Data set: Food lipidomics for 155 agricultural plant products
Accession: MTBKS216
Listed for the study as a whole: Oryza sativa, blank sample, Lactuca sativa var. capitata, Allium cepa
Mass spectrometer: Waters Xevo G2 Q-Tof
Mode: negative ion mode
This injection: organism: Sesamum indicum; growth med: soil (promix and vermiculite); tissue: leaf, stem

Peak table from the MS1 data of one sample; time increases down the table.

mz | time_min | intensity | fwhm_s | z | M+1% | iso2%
816.279 | 2.96 | 3.6e2 | 3 | - | - | -
716.266 | 2.96 | 3.5e2 | 3 | - | - | -
751.229 | 2.96 | 1.4e2 | 4 | - | - | -
121.040 | 2.97 | 3.6e2 | 9 | - | - | -
612.334 | 2.97 | 2.7e2 | 2 | - | - | -
116.026 | 2.97 | 1.7e2 | 2 | - | - | -
144.921 | 2.97 | 1.5e2 | 5 | - | - | -
853.524 | 2.97 | 6.5e2 | 3 | 1 | 35 | -
111.009 | 2.97 | 6.4e2 | 6 | - | - | -
868.503 | 2.97 | 4.6e2 | 2 | - | - | -
903.494 | 2.97 | 3.8e2 | 3 | - | - | -
888.485 | 2.97 | 3.6e2 | 3 | - | - | -
824.550 | 2.97 | 2.7e2 | 4 | - | - | -
825.364 | 2.97 | 2.3e2 | 3 | - | - | -
635.353 | 2.98 | 6.8e2 | 2 | - | - | -
950.512 | 2.98 | 4.6e2 | 3 | - | - | -
736.190 | 2.98 | 4.4e2 | 2 | - | - | -
843.501 | 2.98 | 3.5e2 | 3 | - | - | -
838.515 | 2.98 | 2.8e2 | 4 | - | - | -
645.414 | 2.98 | 1.8e2 | 3 | - | - | -
691.238 | 2.98 | 4.0e2 | 7 | - | - | -
824.488 | 2.98 | 3.8e2 | 3 | - | - | -
948.476 | 2.98 | 2.2e2 | 3 | - | - | -
829.503 | 2.98 | 1.8e2 | 2 | - | - | -
690.252 | 2.99 | 5.1e2 | 2 | - | - | -
823.470 | 2.99 | 4.8e2 | 4 | - | - | -
849.528 | 2.99 | 2.4e2 | 3 | - | - | -
842.484 | 2.99 | 2.3e2 | 3 | - | - | -
133.012 | 2.99 | 1.9e2 | 3 | - | - | -
837.538 | 2.99 | 6.6e2 | 3 | - | - | -
887.474 | 2.99 | 5.5e2 | 2 | - | - | -
831.498 | 2.99 | 5.0e2 | 3 | - | - | -
636.361 | 2.99 | 3.1e2 | 5 | - | - | -
137.009 | 2.99 | 1.5e2 | 2 | - | - | -
907.447 | 2.99 | 1.2e2 | 3 | - | - | -
528.349 | 3.00 | 3.9e2 | 2 | - | - | -
776.495 | 3.00 | 3.4e2 | 2 | - | - | -
949.510 | 3.00 | 3.3e2 | 2 | - | - | -
850.499 | 3.00 | 6.0e2 | 3 | - | - | -
605.404 | 3.00 | 4.1e2 | 2 | - | - | -
853.512 | 3.00 | 4.6e2 | 1 | - | - | -
111.006 | 3.00 | 4.3e2 | 2 | - | - | -
847.493 | 3.00 | 3.0e2 | 3 | - | - | -
834.502 | 3.01 | 6.1e2 | 2 | - | - | -
221.841 | 3.01 | 3.2e2 | 3 | - | - | -
928.593 | 3.01 | 2.5e2 | 9 | - | - | -
856.565 | 3.01 | 1.5e2 | 2 | - | - | -
752.494 | 3.01 | 1.4e2 | 3 | - | - | -
281.244 | 3.01 | 3.1e2 | 2 | - | - | -
859.539 | 3.01 | 2.7e2 | 3 | - | - | -
838.527 | 3.01 | 2.4e2 | 4 | - | - | -
662.460 | 3.01 | 1.8e2 | 3 | - | - | -
800.501 | 3.02 | 4.2e2 | 3 | - | - | -
788.517 | 3.02 | 3.6e2 | 1 | - | - | -
173.008 | 3.02 | 2.8e2 | 2 | - | - | -
732.487 | 3.02 | 1.3e2 | 4 | - | - | -
111.010 | 3.02 | 3.7e2 | 2 | - | - | -
200.861 | 3.02 | 1.9e2 | 2 | - | - | -
160.845 | 3.02 | 1.9e2 | 2 | - | - | -
148.051 | 3.02 | 1.6e2 | 4 | - | - | -
101.934 | 3.02 | 2.8e2 | 2 | - | - | -
142.883 | 3.02 | 2.2e2 | 3 | - | - | -
800.516 | 3.03 | 4.5e2 | 1 | - | - | -
327.288 | 3.03 | 4.6e2 | 2 | - | - | -
106.042 | 3.04 | 2.8e2 | 1 | - | - | -
693.447 | 3.04 | 2.4e2 | 2 | - | - | -
931.600 | 3.04 | 2.1e2 | 3 | - | - | -
889.556 | 3.04 | 1.2e2 | 2 | - | - | -
947.611 | 3.04 | 3.9e2 | 2 | - | - | -
691.441 | 3.04 | 2.0e2 | 2 | - | - | -
759.483 | 3.04 | 1.5e2 | 2 | - | - | -
695.478 | 3.05 | 3.0e2 | 4 | - | - | -
116.929 | 3.05 | 2.3e2 | 2 | - | - | -
159.979 | 3.05 | 2.0e2 | 2 | - | - | -
930.595 | 3.05 | 6.2e2 | 4 | - | - | -
136.052 | 3.05 | 1.6e2 | 4 | - | - | -
146.964 | 3.06 | 2.3e2 | 2 | - | - | -
728.449 | 3.06 | 1.4e2 | 4 | - | - | -
946.604 | 3.06 | 6.7e2 | 3 | 1 | 92 | -
255.823 | 3.06 | 2.9e2 | 2 | - | - | -
975.575 | 3.06 | 2.2e2 | 1 | - | - | -
162.841 | 3.06 | 2.0e2 | 2 | - | - | -
788.517 | 3.07 | 4.5e2 | 3 | - | - | -
832.525 | 3.07 | 2.2e2 | 2 | - | - | -
945.581 | 3.08 | 3.8e2 | 1 | - | - | -
648.353 | 3.08 | 3.2e2 | 2 | - | - | -
862.555 | 3.08 | 3.0e2 | 1 | - | - | -
964.597 | 3.08 | 1.9e2 | 2 | - | - | -
904.586 | 3.08 | 1.3e2 | 2 | - | - | -
481.355 | 3.08 | 2.5e2 | 2 | - | - | -
823.458 | 3.08 | 7.1e2 | 3 | 1 | 48 | -
101.932 | 3.08 | 3.7e2 | 1 | - | - | -
977.584 | 3.08 | 1.6e2 | 2 | - | - | -
929.566 | 3.09 | 2.6e2 | 3 | - | - | -
965.562 | 3.09 | 2.5e2 | 2 | - | - | -
144.884 | 3.09 | 2.4e2 | 2 | - | - | -
1089.581 | 3.09 | 1.9e2 | 2 | - | - | -
975.602 | 3.10 | 6.5e2 | 2 | - | - | -
197.807 | 3.10 | 5.4e2 | 4 | - | - | -
824.541 | 3.10 | 4.1e2 | 1 | - | - | -
973.570 | 3.10 | 3.3e2 | 2 | - | - | -
822.546 | 3.10 | 3.0e2 | 2 | - | - | -
221.844 | 3.10 | 2.6e2 | 2 | - | - | -
195.811 | 3.10 | 6.2e2 | 9 | - | - | -
876.551 | 3.10 | 3.0e2 | 3 | - | - | -
956.515 | 3.10 | 1.5e2 | 3 | - | - | -
1029.556 | 3.11 | 2.8e2 | 2 | - | - | -
878.563 | 3.11 | 2.2e2 | 1 | - | - | -
849.524 | 3.12 | 3.8e2 | 2 | - | - | -
320.715 | 3.12 | 3.4e2 | 9 | - | - | -
144.879 | 3.12 | 2.7e2 | 1 | - | - | -
199.800 | 3.12 | 2.6e2 | 3 | - | - | -
927.563 | 3.12 | 2.5e2 | 2 | - | - | -
812.464 | 3.12 | 2.2e2 | 2 | - | - | -
101.934 | 3.12 | 3.5e2 | 2 | - | - | -
142.885 | 3.12 | 3.2e2 | 2 | - | - | -
322.715 | 3.12 | 3.2e2 | 2 | - | - | -
807.531 | 3.12 | 1.7e2 | 3 | - | - | -
134.892 | 3.13 | 3.1e2 | 1 | - | - | -
840.521 | 3.13 | 2.1e2 | 2 | - | - | -
817.541 | 3.13 | 4.9e2 | 4 | 1 | 52 | -
839.505 | 3.13 | 1.5e2 | 2 | - | - | -
811.457 | 3.14 | 4.8e2 | 3 | - | - | -
852.502 | 3.14 | 4.2e2 | 2 | - | - | -
884.569 | 3.14 | 2.9e2 | 2 | - | - | -
197.811 | 3.14 | 6.6e2 | 1 | - | - | -
148.050 | 3.14 | 5.3e2 | 2 | - | - | -
805.513 | 3.14 | 2.3e2 | 2 | - | - | -
796.511 | 3.14 | 1.9e2 | 2 | - | - | -
134.037 | 3.14 | 1.4e2 | 3 | - | - | -
843.559 | 3.14 | 6.6e2 | 2 | - | - | -
903.582 | 3.14 | 1.4e2 | 2 | - | - | -
695.474 | 3.15 | 2.5e2 | 3 | - | - | -
121.041 | 3.15 | 2.2e2 | 2 | - | - | -
671.458 | 3.15 | 2.0e2 | 3 | - | - | -
219.846 | 3.15 | 3.6e2 | 4 | - | - | -
910.579 | 3.15 | 2.8e2 | 2 | - | - | -
851.508 | 3.15 | 2.1e2 | 2 | - | - | -
197.806 | 3.16 | 5.4e2 | 8 | - | - | -
744.480 | 3.16 | 2.1e2 | 2 | - | - | -
884.605 | 3.16 | 1.8e2 | 1 | - | - | -
611.390 | 3.16 | 4.2e2 | 2 | - | - | -
101.932 | 3.17 | 2.9e2 | 8 | - | - | -
826.511 | 3.17 | 2.0e2 | 2 | - | - | -
832.520 | 3.17 | 1.2e2 | 2 | - | - | -
911.593 | 3.17 | 3.6e2 | 1 | - | - | -
860.559 | 3.17 | 2.6e2 | 2 | - | - | -
736.466 | 3.17 | 2.3e2 | 3 | - | - | -
1029.566 | 3.17 | 2.1e2 | 2 | - | - | -
106.044 | 3.17 | 1.6e2 | 5 | - | - | -
299.202 | 3.17 | 3.1e2 | 3 | - | - | -
150.068 | 3.17 | 1.2e2 | 3 | - | - | -
936.451 | 3.19 | 6.4e2 | 4 | - | - | -
905.576 | 3.19 | 1.4e2 | 2 | - | - | -
981.350 | 3.20 | 2.9e2 | 4 | - | - | -
200.860 | 3.21 | 1.8e2 | 6 | - | - | -
153.866 | 3.21 | 5.0e2 | 3 | - | - | -
838.629 | 3.21 | 3.6e2 | 5 | - | - | -
327.284 | 3.21 | 2.4e2 | 3 | - | - | -
144.881 | 3.21 | 1.9e2 | 6 | - | - | -
107.022 | 3.21 | 1.8e2 | 6 | - | - | -
800.562 | 3.22 | 5.1e2 | 5 | - | - | -
322.718 | 3.22 | 3.2e2 | 3 | - | - | -
842.485 | 3.22 | 1.8e2 | 4 | - | - | -
907.545 | 3.25 | 5.2e2 | 2 | - | - | -
971.532 | 3.25 | 2.7e2 | 4 | - | - | -
121.045 | 3.25 | 1.8e2 | 4 | - | - | -
943.515 | 3.26 | 2.9e2 | 4 | - | - | -
787.467 | 3.28 | 5.7e2 | 3 | - | - | -
142.883 | 3.28 | 3.3e2 | 4 | - | - | -
322.716 | 3.28 | 2.2e2 | 3 | - | - | -
622.425 | 3.28 | 2.0e2 | 5 | - | - | -
922.620 | 3.28 | 1.7e2 | 4 | - | - | -
180.841 | 3.29 | 6.8e2 | 4 | - | - | -
850.557 | 3.29 | 4.4e2 | 4 | - | - | -
320.718 | 3.29 | 2.9e2 | 5 | - | - | -
803.542 | 3.29 | 1.8e2 | 4 | - | - | -
148.050 | 3.29 | 1.5e2 | 6 | - | - | -
142.043 | 3.29 | 1.4e2 | 8 | - | - | -
860.563 | 3.30 | 7.1e2 | 3 | - | - | -
691.425 | 3.30 | 1.5e2 | 5 | - | - | -
665.418 | 3.30 | 4.2e2 | 3 | - | - | -
369.304 | 3.30 | 4.0e2 | 3 | - | - | -
455.356 | 3.31 | 1.9e2 | 3 | - | - | -
324.712 | 3.31 | 3.3e2 | 5 | - | - | -
851.540 | 3.31 | 2.6e2 | 3 | - | - | -
834.461 | 3.31 | 2.4e2 | 3 | 1 | 50 | -
666.412 | 3.33 | 2.5e2 | 3 | - | - | -
844.575 | 3.33 | 2.6e2 | 3 | - | - | -
219.849 | 3.33 | 2.0e2 | 2 | - | - | -
851.496 | 3.33 | 3.4e2 | 2 | - | - | -
817.538 | 3.33 | 3.2e2 | 2 | - | - | -
695.457 | 3.33 | 1.8e2 | 5 | - | - | -
912.599 | 3.34 | 6.8e2 | 2 | 1 | 44 | -
662.370 | 3.34 | 4.5e2 | 4 | - | - | -
1143.625 | 3.34 | 3.2e2 | 1 | - | - | -
1358.664 | 3.34 | 2.3e2 | 1 | - | - | -
107.022 | 3.34 | 2.2e2 | 1 | - | - | -
739.452 | 3.34 | 2.1e2 | 3 | - | - | -
123.054 | 3.34 | 2.2e2 | 8 | - | - | -
180.838 | 3.35 | 5.6e2 | 6 | - | - | -
867.513 | 3.35 | 3.6e2 | 3 | - | - | -
633.429 | 3.35 | 3.2e2 | 1 | - | - | -
402.164 | 3.35 | 2.2e2 | 1 | - | - | -
159.973 | 3.35 | 2.1e2 | 5 | - | - | -
121.039 | 3.35 | 2.0e2 | 3 | - | - | -
195.806 | 3.35 | 1.6e2 | 5 | - | - | -
837.528 | 3.35 | 2.6e2 | 5 | - | - | -
669.443 | 3.35 | 2.0e2 | 3 | - | - | -
320.717 | 3.36 | 2.1e2 | 7 | - | - | -
197.808 | 3.36 | 4.0e2 | 4 | - | - | -
847.503 | 3.36 | 3.8e2 | 2 | - | - | -
199.805 | 3.36 | 2.2e2 | 11 | - | - | -
804.489 | 3.39 | 3.1e2 | 4 | - | - | -
322.713 | 3.39 | 1.9e2 | 12 | - | - | -
638.425 | 3.40 | 4.5e2 | 5 | - | - | -
979.566 | 3.41 | 5.0e2 | 6 | - | - | -
614.403 | 3.41 | 4.4e2 | 4 | - | - | -
712.495 | 3.41 | 3.0e2 | 5 | - | - | -
636.457 | 3.41 | 2.5e2 | 4 | - | - | -
897.428 | 3.41 | 1.7e2 | 5 | - | - | -
984.552 | 3.43 | 3.5e2 | 4 | - | - | -
844.565 | 3.43 | 3.0e2 | 5 | - | - | -
980.555 | 3.44 | 3.1e2 | 4 | - | - | -
829.492 | 3.45 | 2.9e2 | 4 | - | - | -
195.812 | 3.45 | 2.7e2 | 4 | - | - | -
111.007 | 3.47 | 5.3e2 | 7 | - | - | -
671.458 | 3.47 | 1.2e2 | 5 | - | - | -
767.485 | 3.50 | 4.7e2 | 5 | - | - | -
142.885 | 3.50 | 1.4e2 | 13 | - | - | -
1023.592 | 3.53 | 2.1e2 | 12 | - | - | -
844.523 | 3.56 | 6.3e2 | 6 | - | - | -
1025.563 | 3.56 | 1.9e2 | 9 | - | - | -
960.590 | 3.63 | 4.0e2 | 10 | - | - | -
101.936 | 3.63 | 1.8e2 | 8 | - | - | -
845.410 | 3.65 | 3.0e2 | 8 | - | - | -
144.881 | 3.65 | 2.2e2 | 15 | - | - | -
705.470 | 3.66 | 6.0e2 | 8 | - | - | -
779.513 | 3.66 | 4.8e2 | 6 | - | - | -
731.485 | 3.69 | 1.8e2 | 22 | - | - | -
975.561 | 3.72 | 4.4e2 | 4 | - | - | -
844.421 | 3.72 | 4.4e2 | 8 | - | - | -
176.842 | 3.74 | 5.4e2 | 16 | - | - | -
839.554 | 3.74 | 3.2e2 | 10 | - | - | -
842.538 | 3.74 | 2.4e2 | 11 | - | - | -
1518.027 | 3.76 | 6.5e2 | 12 | - | - | -
847.514 | 3.76 | 3.6e2 | 15 | - | - | -
765.539 | 3.79 | 3.0e2 | 9 | - | - | -
864.563 | 3.79 | 1.7e2 | 14 | - | - | -
142.880 | 3.83 | 1.7e2 | 8 | - | - | -
1496.017 | 3.86 | 4.5e2 | 18 | - | - | -
769.492 | 3.86 | 3.1e2 | 9 | - | - | -
144.884 | 3.86 | 2.2e2 | 18 | - | - | -
1472.013 | 3.89 | 6.0e2 | 11 | - | - | -
807.529 | 3.89 | 3.7e2 | 9 | - | - | -
772.516 | 3.92 | 5.5e2 | 7 | - | - | -
850.556 | 3.92 | 4.5e2 | 12 | - | - | -
697.489 | 3.92 | 3.0e2 | 8 | - | - | -
300.207 | 3.92 | 2.3e2 | 6 | - | - | -
799.533 | 3.94 | 2.8e2 | 8 | - | - | -
840.570 | 3.99 | 7.0e2 | 13 | - | - | -
1462.021 | 3.99 | 6.9e2 | 6 | - | - | -
813.508 | 3.99 | 4.6e2 | 17 | - | - | -
1438.005 | 3.99 | 2.6e2 | 8 | - | - | -
1579.079 | 3.99 | 1.9e2 | 12 | - | - | -
694.454 | 3.99 | 1.8e2 | 12 | - | - | -
733.499 | 4.02 | 6.9e2 | 10 | - | - | -
1522.053 | 4.02 | 5.2e2 | 10 | - | - | -
785.394 | 4.02 | 4.5e2 | 6 | - | - | -
1584.122 | 4.02 | 4.2e2 | 10 | - | - | -
786.412 | 4.02 | 2.7e2 | 6 | - | - | -
1433.975 | 4.06 | 2.6e2 | 9 | - | - | -
865.573 | 4.06 | 2.3e2 | 15 | - | - | -
693.453 | 4.09 | 5.1e2 | 7 | - | - | -
669.456 | 4.09 | 4.4e2 | 7 | - | - | -
842.580 | 4.09 | 2.2e2 | 11 | - | - | -
726.514 | 4.13 | 6.9e2 | 6 | - | - | -
773.539 | 4.13 | 6.6e2 | 7 | - | - | -
786.588 | 4.13 | 3.9e2 | 7 | - | - | -
792.528 | 4.13 | 3.2e2 | 4 | - | - | -
1558.116 | 4.13 | 1.5e2 | 11 | - | - | -
788.517 | 4.15 | 6.4e2 | 9 | - | - | -
790.524 | 4.15 | 5.1e2 | 6 | - | - | -
752.544 | 4.15 | 4.8e2 | 13 | - | - | -
737.508 | 4.15 | 4.0e2 | 9 | - | - | -
837.553 | 4.15 | 3.7e2 | 5 | 1 | 80 | -
990.621 | 4.15 | 3.2e2 | 5 | - | - | -
300.208 | 4.15 | 2.2e2 | 10 | - | - | -
752.536 | 4.17 | 6.0e2 | 15 | - | - | -
943.624 | 4.17 | 2.9e2 | 5 | - | - | -
1427.003 | 4.17 | 1.6e2 | 7 | - | - | -
869.583 | 4.17 | 1.3e2 | 9 | - | - | -
144.883 | 4.22 | 2.5e2 | 11 | - | - | -
1586.135 | 4.24 | 5.6e2 | 9 | 1 | 120 | -
695.462 | 4.24 | 5.2e2 | 16 | - | - | -
689.497 | 4.24 | 4.2e2 | 8 | - | - | -
1581.116 | 4.24 | 3.2e2 | 8 | - | - | -
1466.045 | 4.24 | 2.5e2 | 10 | - | - | -
844.584 | 4.24 | 1.5e2 | 10 | - | - | -
880.558 | 4.29 | 2.9e2 | 12 | - | - | -
1508.073 | 4.29 | 2.2e2 | 10 | - | - | -
852.562 | 4.29 | 1.5e2 | 9 | - | - | -
1524.116 | 4.32 | 6.4e2 | 10 | 1 | 81 | -
719.481 | 4.32 | 4.4e2 | 6 | - | - | -
696.478 | 4.32 | 2.8e2 | 14 | - | - | -
736.510 | 4.32 | 2.0e2 | 13 | - | - | -
793.543 | 4.32 | 1.9e2 | 10 | - | - | -
180.840 | 4.34 | 6.8e2 | 10 | - | - | -
845.576 | 4.34 | 5.4e2 | 10 | - | - | -
981.521 | 4.34 | 4.4e2 | 6 | - | - | -
776.552 | 4.34 | 3.7e2 | 11 | - | - | -
824.546 | 4.34 | 3.4e2 | 9 | - | - | -
1491.047 | 4.34 | 2.0e2 | 10 | - | - | -
818.548 | 4.35 | 7.0e2 | 10 | - | - | -
158.977 | 4.35 | 5.5e2 | 15 | - | - | -
1588.128 | 4.35 | 2.9e2 | 6 | - | - | -
1482.055 | 4.35 | 2.8e2 | 12 | - | - | -
1522.115 | 4.35 | 1.9e2 | 7 | - | - | -
1528.131 | 4.37 | 3.8e2 | 5 | 1 | 98 | -
671.458 | 4.37 | 3.6e2 | 7 | - | - | -
781.573 | 4.37 | 2.8e2 | 6 | - | - | -
791.568 | 4.37 | 2.3e2 | 8 | - | - | -
784.551 | 4.37 | 1.5e2 | 7 | - | - | -
1501.119 | 4.38 | 2.8e2 | 4 | - | - | -
780.579 | 4.40 | 4.8e2 | 8 | - | - | -
819.562 | 4.40 | 4.1e2 | 7 | - | - | -
838.570 | 4.40 | 3.8e2 | 7 | - | - | -
690.500 | 4.40 | 3.6e2 | 7 | - | - | -
669.462 | 4.41 | 4.6e2 | 15 | - | - | -
109.041 | 4.41 | 3.2e2 | 8 | - | - | -
142.884 | 4.41 | 2.0e2 | 17 | - | - | -
744.560 | 4.43 | 7.0e2 | 9 | - | - | -
982.535 | 4.44 | 2.7e2 | 8 | - | - | -
992.535 | 4.47 | 6.4e2 | 8 | - | - | -
818.578 | 4.47 | 5.3e2 | 9 | - | - | -
111.009 | 4.47 | 4.7e2 | 10 | - | - | -
485.295 | 4.47 | 1.2e2 | 8 | - | - | -
999.536 | 4.50 | 5.7e2 | 9 | - | - | -
1017.528 | 4.50 | 4.3e2 | 9 | - | - | -
1070.551 | 4.52 | 4.9e2 | 10 | - | - | -
1033.547 | 4.52 | 1.8e2 | 9 | - | - | -
123.057 | 4.52 | 1.4e2 | 13 | - | - | -
1051.541 | 4.55 | 2.9e2 | 14 | - | - | -
672.471 | 4.55 | 2.6e2 | 16 | - | - | -
900.606 | 4.55 | 2.3e2 | 14 | - | - | -
837.608 | 4.58 | 3.6e2 | 7 | - | - | -
944.556 | 4.58 | 1.7e2 | 7 | - | - | -
1029.534 | 4.60 | 7.0e2 | 13 | - | - | -
1125.504 | 4.60 | 6.2e2 | 3 | 1 | 84 | -
1025.546 | 4.60 | 5.2e2 | 9 | 1 | 67 | -
868.565 | 4.60 | 4.4e2 | 6 | - | - | -
1049.574 | 4.60 | 2.7e2 | 12 | - | - | -
1528.139 | 4.62 | 3.6e2 | 6 | - | - | -
969.638 | 4.62 | 3.5e2 | 7 | - | - | -
697.488 | 4.62 | 3.0e2 | 8 | - | - | -
745.566 | 4.64 | 4.8e2 | 5 | - | - | -
1554.159 | 4.64 | 4.0e2 | 5 | - | - | -
821.564 | 4.64 | 3.6e2 | 9 | - | - | -
840.637 | 4.64 | 2.9e2 | 6 | - | - | -
843.588 | 4.65 | 5.3e2 | 18 | - | - | -
873.606 | 4.66 | 5.9e2 | 6 | - | - | -
800.557 | 4.66 | 5.3e2 | 9 | - | - | -
848.588 | 4.66 | 2.8e2 | 5 | - | - | -
645.545 | 4.66 | 2.7e2 | 2 | - | - | -
148.051 | 4.66 | 2.4e2 | 11 | - | - | -
800.546 | 4.67 | 4.9e2 | 25 | - | - | -
739.534 | 4.67 | 4.4e2 | 3 | - | - | -
815.580 | 4.67 | 4.2e2 | 3 | - | - | -
933.517 | 4.67 | 2.7e2 | 5 | - | - | -
1015.535 | 4.68 | 5.5e2 | 6 | - | - | -
1050.558 | 4.68 | 3.8e2 | 9 | - | - | -
367.359 | 4.68 | 3.0e2 | 3 | - | - | -
942.632 | 4.68 | 2.9e2 | 4 | - | - | -
696.472 | 4.68 | 2.5e2 | 7 | - | - | -
673.476 | 4.68 | 2.2e2 | 10 | - | - | -
792.552 | 4.68 | 1.9e2 | 2 | - | - | -
685.482 | 4.68 | 1.8e2 | 6 | - | - | -
158.975 | 4.69 | 7.0e2 | 17 | - | - | -
777.554 | 4.69 | 5.7e2 | 4 | - | - | -
847.590 | 4.69 | 4.3e2 | 10 | - | - | -
299.199 | 4.69 | 4.2e2 | 6 | - | - | -
934.508 | 4.69 | 3.1e2 | 4 | - | - | -
485.278 | 4.69 | 1.7e2 | 11 | - | - | -
786.557 | 4.69 | 1.6e2 | 3 | - | - | -
823.550 | 4.70 | 3.5e2 | 3 | - | - | -
824.535 | 4.70 | 2.2e2 | 7 | - | - | -
826.556 | 4.70 | 4.9e2 | 8 | - | - | -
991.660 | 4.70 | 3.5e2 | 4 | - | - | -
111.004 | 4.70 | 3.0e2 | 5 | - | - | -
944.589 | 4.70 | 2.5e2 | 4 | - | - | -
945.566 | 4.72 | 4.2e2 | 4 | - | - | -
821.581 | 4.72 | 4.0e2 | 6 | - | - | -
1029.516 | 4.72 | 3.9e2 | 4 | - | - | -
1019.493 | 4.72 | 3.2e2 | 4 | - | - | -
941.482 | 4.74 | 6.6e2 | 4 | - | - | -
967.523 | 4.74 | 5.2e2 | 4 | - | - | -
1002.536 | 4.74 | 4.8e2 | 7 | - | - | -
943.477 | 4.75 | 5.0e2 | 6 | - | - | -
943.586 | 4.75 | 4.5e2 | 5 | - | - | -
1031.541 | 4.75 | 2.6e2 | 4 | - | - | -
